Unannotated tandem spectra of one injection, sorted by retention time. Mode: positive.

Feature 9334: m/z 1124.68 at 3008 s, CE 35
994.56 36
995.67 74
1038.53 36
1065.59 452
1066.56 999
1095.66 23
1096.55 42
1105.64 98
1106.62 260

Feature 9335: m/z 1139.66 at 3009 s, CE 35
1010.57 45
1053.60 28
1081.55 999
1082.62 27
1111.56 23
1121.57 400

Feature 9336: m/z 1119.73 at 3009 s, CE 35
820.68 746
875.44 320
877.33 399
910.55 496
931.60 402
962.54 999
1008.70 527
1061.76 417
1075.65 459
1091.71 697

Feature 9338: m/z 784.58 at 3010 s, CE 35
445.76 279
453.90 139
502.37 999
504.09 487
504.72 252
520.31 671
522.12 751
601.40 319
643.36 600
725.53 355

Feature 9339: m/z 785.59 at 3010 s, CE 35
387.16 395
502.37 634
504.23 999
505.43 313
518.86 350
520.47 805
553.01 300
553.77 378
602.66 365
739.59 380

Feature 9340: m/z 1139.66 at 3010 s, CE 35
1010.69 41
1053.55 36
1081.59 999
1082.54 29
1111.60 27
1121.63 421

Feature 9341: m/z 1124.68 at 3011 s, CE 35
864.51 24
995.53 71
1038.61 38
1065.79 199
1066.59 999
1067.61 26
1096.49 42
1105.89 27
1106.63 245

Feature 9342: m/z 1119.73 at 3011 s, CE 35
564.37 124
676.31 142
765.30 158
962.54 126
990.56 161
1008.50 158
1061.45 138
1073.32 124
1089.46 173
1091.62 999

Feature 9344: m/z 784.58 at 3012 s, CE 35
443.15 162
445.67 423
501.72 216
502.42 999
504.22 924
520.63 769
522.40 659
557.17 116
601.52 142
643.11 381

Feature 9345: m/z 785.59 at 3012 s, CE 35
502.46 999
503.25 291
504.35 766
505.26 174
506.98 152
520.40 345
522.44 198
552.92 191
644.28 205
767.33 113

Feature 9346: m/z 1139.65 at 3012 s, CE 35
1010.58 47
1053.54 31
1081.59 999
1111.68 30
1121.60 388

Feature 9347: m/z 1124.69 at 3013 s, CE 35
864.61 22
994.67 25
995.55 71
1038.61 41
1065.80 286
1066.65 999
1096.63 47
1105.86 49
1106.67 258

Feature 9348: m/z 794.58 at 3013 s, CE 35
479.37 42
554.92 81
597.52 123
615.45 999
655.89 71
666.32 77
677.54 43
706.32 55
759.22 100
776.78 49

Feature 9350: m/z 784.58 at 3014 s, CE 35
307.05 211
502.37 475
504.34 999
520.34 684
522.20 338
601.78 217
643.58 195
719.00 172
726.23 284
766.21 218

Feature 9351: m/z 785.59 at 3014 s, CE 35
474.75 144
484.83 267
500.10 218
502.26 999
503.43 245
504.43 857
520.30 245
522.51 677
523.48 178
644.51 700

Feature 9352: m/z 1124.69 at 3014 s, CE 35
864.50 23
995.59 64
1038.66 36
1066.57 999
1067.62 21
1096.56 41
1106.63 247

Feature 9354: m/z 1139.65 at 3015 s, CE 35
1010.62 38
1053.58 30
1081.57 999
1111.57 26
1121.54 361

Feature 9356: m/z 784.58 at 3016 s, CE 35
502.31 654
503.75 287
504.42 776
520.34 999
522.25 954
522.92 176
533.65 167
601.54 208
643.36 157
673.31 97

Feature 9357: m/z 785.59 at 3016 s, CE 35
445.11 253
446.61 330
475.81 178
502.33 999
503.45 563
504.53 894
505.67 289
520.57 669
523.13 497
654.68 279

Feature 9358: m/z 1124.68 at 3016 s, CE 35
995.59 62
1038.58 29
1066.53 999
1096.55 38
1106.59 238

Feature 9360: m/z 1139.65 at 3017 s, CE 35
1010.49 41
1053.56 35
1081.53 999
1111.55 24
1121.56 398

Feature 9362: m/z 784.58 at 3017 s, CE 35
275.02 87
443.43 177
499.12 175
502.29 622
504.38 999
520.41 744
521.87 204
522.69 94
601.30 169
643.40 497

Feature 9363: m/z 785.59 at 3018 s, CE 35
317.09 202
331.12 120
502.34 999
503.79 496
504.47 546
520.34 378
521.53 438
522.39 466
559.23 127
601.48 144

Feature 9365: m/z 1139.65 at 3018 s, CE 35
1010.49 39
1053.56 32
1081.54 999
1082.65 20
1111.63 33
1121.61 388

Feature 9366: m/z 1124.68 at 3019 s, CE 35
994.90 22
995.66 64
1038.56 33
1062.73 20
1066.49 999
1096.59 40
1106.58 240

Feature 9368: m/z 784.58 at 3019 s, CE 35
293.35 160
502.22 506
504.24 999
520.07 467
521.91 203
522.51 187
609.24 211
642.75 190
643.52 457
693.62 133

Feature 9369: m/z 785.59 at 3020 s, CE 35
502.41 999
503.40 577
504.51 899
505.65 599
520.47 331
521.22 308
522.34 631
553.33 231
571.38 248
611.77 275

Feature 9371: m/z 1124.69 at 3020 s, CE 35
864.47 22
994.50 42
995.58 70
1037.61 20
1038.60 38
1065.67 504
1066.60 999
1096.64 39
1105.67 119
1106.61 257

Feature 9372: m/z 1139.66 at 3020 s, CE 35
1010.47 47
1053.56 31
1081.57 999
1082.54 23
1111.62 31
1121.59 369

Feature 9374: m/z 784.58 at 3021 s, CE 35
502.34 999
504.27 841
520.47 819
522.37 158
572.57 93
579.41 174
590.22 162
643.42 478
671.89 133
762.18 128

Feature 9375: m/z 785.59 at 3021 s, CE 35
307.13 879
445.39 307
502.50 528
504.44 999
505.57 456
520.48 645
521.84 905
522.80 931
553.36 539
702.76 386

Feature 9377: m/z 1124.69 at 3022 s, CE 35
995.13 27
995.75 54
1038.63 34
1066.55 999
1096.60 43
1106.61 254

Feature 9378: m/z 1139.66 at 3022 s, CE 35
1010.52 48
1053.54 30
1081.56 999
1121.56 394

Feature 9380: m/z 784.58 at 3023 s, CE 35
360.93 265
453.14 190
502.41 999
503.27 92
504.41 536
522.42 300
572.72 96
590.39 126
601.51 432
620.37 394

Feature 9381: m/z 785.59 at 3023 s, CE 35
357.60 296
476.80 342
502.43 811
503.37 364
504.28 999
519.97 333
521.95 467
522.61 485
523.40 296
767.63 221

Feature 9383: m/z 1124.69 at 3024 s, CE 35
994.58 37
995.59 85
1038.59 46
1062.81 22
1065.77 551
1066.62 999
1095.82 21
1096.63 47
1105.62 91
1106.61 292

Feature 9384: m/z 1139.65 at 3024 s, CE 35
1010.59 50
1053.53 33
1081.54 999
1082.59 22
1111.57 28
1121.60 383

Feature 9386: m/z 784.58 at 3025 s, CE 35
463.37 367
502.52 586
504.26 281
520.77 331
522.35 999
553.23 60
572.85 432
601.83 75
643.62 334
667.45 139

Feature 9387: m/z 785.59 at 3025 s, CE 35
502.38 942
503.55 305
504.43 911
505.46 408
507.46 290
520.22 305
522.32 999
524.16 345
601.34 215
766.33 189

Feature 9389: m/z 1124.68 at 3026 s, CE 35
995.45 75
1038.79 33
1066.53 999
1096.58 32
1106.63 228

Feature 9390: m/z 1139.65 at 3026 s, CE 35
1010.54 55
1053.65 33
1081.52 999
1111.70 22
1121.59 377

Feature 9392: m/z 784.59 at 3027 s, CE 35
469.31 143
502.24 679
504.21 126
505.17 122
520.44 999
522.48 419
553.72 290
601.15 167
643.43 352
681.66 123

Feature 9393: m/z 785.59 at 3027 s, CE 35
502.39 400
503.61 151
504.39 999
505.42 195
520.46 470
522.31 237
548.34 129
645.16 333
739.68 131
767.53 124

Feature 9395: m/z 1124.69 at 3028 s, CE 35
864.49 21
995.63 62
1038.62 29
1065.82 128
1066.60 999
1067.71 25
1096.73 32
1106.03 22
1106.64 231

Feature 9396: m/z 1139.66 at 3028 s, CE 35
1010.50 44
1053.64 22
1081.53 999
1111.54 27
1121.53 381

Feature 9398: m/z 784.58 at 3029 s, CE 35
502.22 999
503.65 350
504.33 806
520.33 608
522.73 42
556.28 259
601.23 87
643.68 221
741.35 286
766.98 35

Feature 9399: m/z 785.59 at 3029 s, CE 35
502.24 427
503.11 268
504.42 999
505.32 107
519.40 173
520.37 397
522.20 804
601.82 250
644.49 94
739.77 145

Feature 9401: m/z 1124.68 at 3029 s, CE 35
995.66 77
1038.57 47
1065.83 129
1066.59 999
1096.52 50
1106.57 268

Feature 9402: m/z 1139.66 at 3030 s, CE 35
1010.57 33
1053.57 33
1081.54 999
1082.62 25
1111.56 35
1121.52 383

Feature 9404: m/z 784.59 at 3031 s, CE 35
463.70 207
476.44 265
502.44 899
503.75 156
504.45 395
520.23 432
522.36 999
529.25 341
601.60 331
644.01 169

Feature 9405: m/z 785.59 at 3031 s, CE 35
502.40 511
504.27 930
505.55 657
506.48 547
516.25 679
520.31 650
523.43 595
601.86 999
644.28 827
739.66 696

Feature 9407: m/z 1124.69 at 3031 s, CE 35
995.60 66
1038.61 31
1066.48 999
1096.59 41
1106.57 235

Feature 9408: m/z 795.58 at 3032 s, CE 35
331.17 83
502.35 64
504.23 99
519.12 103
598.51 180
615.50 177
616.40 999
759.64 64
760.48 75
772.17 100

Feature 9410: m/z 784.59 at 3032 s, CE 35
407.11 121
502.36 999
503.38 112
504.30 779
505.18 248
520.31 221
522.27 276
643.48 452
644.91 261
739.57 180

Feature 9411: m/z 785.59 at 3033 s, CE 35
502.17 140
503.21 147
504.33 999
505.25 161
520.21 249
521.27 321
601.67 104
643.56 311
644.45 335
779.85 158

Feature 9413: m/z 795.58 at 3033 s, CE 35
335.35 77
427.28 81
517.51 74
519.38 76
548.61 50
597.43 49
598.47 164
615.68 336
616.42 999
749.39 74

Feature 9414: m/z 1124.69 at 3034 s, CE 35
995.67 74
1038.59 37
1062.52 21
1065.82 159
1066.58 999
1067.69 22
1096.55 41
1106.60 279

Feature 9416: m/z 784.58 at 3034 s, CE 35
233.13 59
502.29 999
503.03 148
504.21 370
505.46 451
520.33 195
522.34 283
642.87 83
686.41 118
721.26 81

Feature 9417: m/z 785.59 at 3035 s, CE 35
299.40 209
341.38 196
502.36 999
503.29 201
504.31 705
505.36 302
520.31 519
522.40 180
643.28 148
767.60 161

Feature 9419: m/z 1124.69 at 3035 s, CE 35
995.63 69
1038.63 39
1066.47 999
1096.64 39
1106.59 251

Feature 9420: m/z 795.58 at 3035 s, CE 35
502.31 112
504.22 116
519.40 286
553.38 78
597.61 112
598.56 104
615.46 135
616.51 999
749.33 173
760.32 129

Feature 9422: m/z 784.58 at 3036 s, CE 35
502.38 224
503.86 447
504.57 278
505.46 64
520.38 898
522.66 46
601.79 999
643.52 353

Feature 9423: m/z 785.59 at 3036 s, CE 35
335.20 404
463.78 263
502.27 475
504.45 279
505.36 436
506.43 269
520.26 940
522.29 999
523.27 280
554.80 518

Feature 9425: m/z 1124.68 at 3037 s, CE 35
864.51 22
995.47 68
1038.63 36
1066.55 999
1067.52 25
1096.63 39
1106.60 257

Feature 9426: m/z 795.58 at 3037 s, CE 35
489.49 127
498.09 76
501.84 71
504.31 77
517.01 111
519.34 212
598.49 280
613.42 78
615.55 342
616.49 999

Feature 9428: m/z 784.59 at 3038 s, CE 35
429.10 323
502.40 714
503.23 432
504.39 999
522.28 539
572.57 290
601.42 407
724.81 281
740.65 275
761.48 558

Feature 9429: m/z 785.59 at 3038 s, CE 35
502.31 999
503.39 450
504.37 586
505.31 428
520.29 868
522.40 561
553.64 444
644.50 361
654.46 233
767.44 308

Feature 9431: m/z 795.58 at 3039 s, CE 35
502.37 80
504.41 86
517.09 183
519.26 125
597.63 86
598.58 95
615.32 85
616.50 999
749.16 73
777.49 119

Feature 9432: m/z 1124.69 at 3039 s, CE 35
899.50 23
995.58 72
1038.46 45
1065.76 222
1066.56 999
1067.55 22
1096.68 40
1105.80 45
1106.61 235

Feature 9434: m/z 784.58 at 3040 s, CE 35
282.01 71
502.33 999
503.54 429
504.41 742
510.07 104
520.58 123
522.27 573
601.34 681
643.86 571
673.75 110

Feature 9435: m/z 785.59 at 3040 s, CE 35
502.53 715
503.76 999
504.51 191
505.60 476
507.19 222
520.24 789
522.33 363
523.25 198
583.30 219
601.53 349

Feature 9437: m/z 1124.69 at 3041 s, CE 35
995.57 79
1038.59 39
1065.85 98
1066.61 999
1067.65 22
1096.61 42
1106.60 250

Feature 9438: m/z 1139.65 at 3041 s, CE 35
1010.57 43
1053.49 26
1081.58 999
1111.59 24
1121.57 371

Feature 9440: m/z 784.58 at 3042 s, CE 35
339.19 133
502.42 361
504.28 723
505.51 194
520.23 775
522.41 460
601.10 231
626.76 45
643.48 999

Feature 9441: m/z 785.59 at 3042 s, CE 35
387.43 116
502.40 586
504.09 999
504.92 332
506.06 118
520.41 713
521.69 139
522.35 385
601.48 133
644.82 182

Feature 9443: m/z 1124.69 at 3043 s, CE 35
864.49 23
995.66 62
1038.59 42
1066.49 999
1096.68 33
1106.55 233

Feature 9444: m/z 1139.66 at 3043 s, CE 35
1010.52 44
1053.57 33
1081.56 999
1111.62 25
1121.58 406

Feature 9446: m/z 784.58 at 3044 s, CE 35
309.20 202
325.27 234
504.18 999
509.42 241
522.25 903
572.74 223
601.41 238
622.25 419
643.27 563
697.59 218

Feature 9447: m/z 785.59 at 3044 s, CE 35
488.44 142
502.31 256
504.39 644
505.14 312
520.45 999
521.24 151
522.30 283
602.17 246
643.33 150
739.53 228

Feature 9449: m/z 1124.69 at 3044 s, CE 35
864.48 20
995.69 52
1038.74 30
1066.54 999
1067.55 28
1096.55 32
1106.61 244

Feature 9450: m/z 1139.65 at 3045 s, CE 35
1010.44 43
1053.65 32
1081.52 999
1082.63 22
1111.56 28
1121.59 346

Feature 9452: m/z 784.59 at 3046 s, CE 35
365.06 116
500.51 188
502.09 999
502.86 586
504.31 351
505.40 515
520.43 172
534.22 155
553.35 291
554.23 91

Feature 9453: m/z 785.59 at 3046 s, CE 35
474.41 422
502.32 882
503.33 829
504.30 574
518.83 753
520.44 700
523.39 398
553.43 542
554.22 999
621.20 402

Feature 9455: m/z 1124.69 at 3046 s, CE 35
995.57 55
1038.61 31
1066.54 999
1067.59 27
1096.65 35
1106.60 250

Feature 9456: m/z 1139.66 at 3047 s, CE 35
1010.45 46
1053.57 32
1081.56 999
1111.56 28
1121.58 381

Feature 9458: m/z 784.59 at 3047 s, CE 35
444.83 118
502.53 999
503.81 377
504.47 785
505.33 139
520.07 108
522.64 168
601.37 338
643.34 241
765.65 122

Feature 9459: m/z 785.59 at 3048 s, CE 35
502.44 999
503.72 615
504.44 378
520.32 123
521.55 338
522.46 445
554.01 246
601.53 404
602.23 125
602.91 195

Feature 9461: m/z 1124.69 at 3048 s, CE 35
864.60 33
899.52 30
995.69 74
1038.49 49
1062.62 23
1066.00 147
1066.63 999
1067.68 23
1096.60 39
1106.63 271

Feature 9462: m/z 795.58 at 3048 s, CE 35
502.29 262
504.34 270
517.27 385
518.23 149
519.32 182
598.51 145
615.30 268
616.42 999
760.45 203
778.33 117

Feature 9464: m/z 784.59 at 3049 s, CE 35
317.21 219
502.36 999
503.45 170
504.38 429
505.27 140
520.30 538
522.21 567
554.87 260
705.06 208
741.25 105

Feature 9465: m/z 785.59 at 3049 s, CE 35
502.37 999
503.29 623
504.34 675
505.38 617
520.33 445
521.48 455
522.21 392
644.46 449
739.48 448
767.60 392

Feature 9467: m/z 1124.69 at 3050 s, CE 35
995.56 68
1038.66 32
1066.53 999
1096.56 35
1106.67 233

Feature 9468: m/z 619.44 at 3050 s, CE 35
221.28 105
352.28 93
353.30 151
407.01 76
526.70 115
527.36 358
539.39 351
583.18 184
600.44 146
601.43 999

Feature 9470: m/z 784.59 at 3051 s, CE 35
331.16 135
369.21 143
472.16 130
501.30 184
502.40 633
504.36 861
520.43 999
522.17 299
644.90 158
726.59 117

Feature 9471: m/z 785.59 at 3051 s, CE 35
502.33 999
504.23 247
505.25 272
506.49 350
520.26 272
522.27 289
643.97 448
654.50 235
693.77 234
739.68 507

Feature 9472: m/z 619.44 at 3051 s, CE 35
221.15 150
352.25 176
353.30 191
526.42 393
527.50 265
538.25 160
539.32 295
583.42 293
600.71 381
601.43 999

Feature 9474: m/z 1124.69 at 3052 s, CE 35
864.59 22
994.74 22
995.57 73
1038.72 49
1065.83 282
1066.66 999
1096.60 43
1105.71 43
1106.63 269

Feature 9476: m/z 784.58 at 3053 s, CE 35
445.21 192
453.30 450
502.39 999
504.38 535
505.37 325
520.36 262
522.38 195
527.88 167
556.66 356
643.60 350

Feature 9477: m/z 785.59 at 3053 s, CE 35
484.82 226
502.41 774
503.48 503
504.35 999
520.40 690
522.29 487
601.62 223
643.57 352
654.17 448
739.66 246

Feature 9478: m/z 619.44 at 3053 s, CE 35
221.21 173
352.15 258
353.27 171
407.30 189
526.14 421
527.38 556
539.37 402
583.35 282
600.68 594
601.33 999

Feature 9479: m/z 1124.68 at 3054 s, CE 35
864.44 27
994.67 29
995.58 67
1038.58 45
1065.80 317
1066.64 999
1096.72 42
1105.78 46
1106.62 273

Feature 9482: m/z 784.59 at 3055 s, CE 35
502.38 999
504.23 551
520.44 398
522.31 178
553.66 521
572.22 292
575.28 208
643.22 419
672.58 251
686.77 367

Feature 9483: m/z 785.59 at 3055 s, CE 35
502.41 496
503.27 170
504.40 999
505.31 179
520.28 436
521.32 269
522.16 584
643.42 225
644.52 298
739.68 412

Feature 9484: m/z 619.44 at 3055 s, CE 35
352.20 132
353.25 224
377.21 162
509.46 135
526.29 176
527.39 560
539.40 417
583.38 352
600.76 249
601.46 999

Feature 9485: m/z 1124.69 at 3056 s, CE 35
864.50 20
995.04 32
995.69 47
1038.56 40
1065.84 122
1066.60 999
1067.51 23
1096.62 41
1106.60 256

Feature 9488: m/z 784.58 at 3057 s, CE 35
448.25 256
488.22 397
502.29 999
503.25 277
504.54 409
520.38 508
522.20 646
553.32 686
643.49 377
766.40 433

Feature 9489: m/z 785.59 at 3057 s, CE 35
463.53 194
468.84 190
491.07 397
502.44 601
503.37 340
504.24 898
505.46 270
520.33 492
522.28 999
767.68 250

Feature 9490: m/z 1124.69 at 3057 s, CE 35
899.54 20
995.55 93
1038.54 50
1066.01 371
1066.66 999
1096.49 53
1106.56 306

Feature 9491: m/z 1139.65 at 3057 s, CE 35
1010.52 43
1053.59 29
1081.57 999
1111.49 25
1121.57 363

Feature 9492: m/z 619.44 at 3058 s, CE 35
301.33 110
352.42 165
353.34 269
407.30 187
526.85 207
527.50 423
539.30 356
583.09 246
587.76 112
601.30 999

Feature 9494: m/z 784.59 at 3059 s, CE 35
437.06 227
502.34 999
503.75 432
504.40 577
520.31 393
522.35 100
561.23 170
655.10 126
686.65 165
694.09 115

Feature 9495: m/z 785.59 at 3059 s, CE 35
463.84 639
502.39 390
503.76 884
504.88 452
520.10 659
521.26 366
522.38 999
621.80 310
739.53 518
767.38 364

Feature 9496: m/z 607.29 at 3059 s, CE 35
395.22 96
547.29 999
548.37 178
575.26 60
579.27 24

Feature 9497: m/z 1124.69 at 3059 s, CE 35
994.57 52
995.56 78
1037.62 25
1038.58 43
1065.58 660
1066.60 999
1095.57 26
1096.57 40
1105.58 134
1106.60 270

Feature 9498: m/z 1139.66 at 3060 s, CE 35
1010.51 56
1053.67 37
1081.55 999
1082.55 25
1111.59 23
1121.57 360

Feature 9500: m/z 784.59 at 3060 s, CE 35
387.24 61
502.35 764
504.30 999
520.40 242
522.30 573
601.81 24
643.35 74
666.22 39
672.74 28
767.21 120

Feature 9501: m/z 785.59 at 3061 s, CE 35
346.25 281
502.30 367
503.21 481
504.33 999
505.36 475
520.38 979
522.38 301
523.42 220
553.50 564
644.86 585

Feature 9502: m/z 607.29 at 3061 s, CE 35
395.23 59
547.24 999
548.33 164
575.21 64
579.33 27

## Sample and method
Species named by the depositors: Spinacia oleracea
Acquired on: LTQ-FT (Thermo Fisher Scientific)
Sample: cultivar: Kurohaminstarland; organism: Spinacia oleracea; tissue: leaf
Title: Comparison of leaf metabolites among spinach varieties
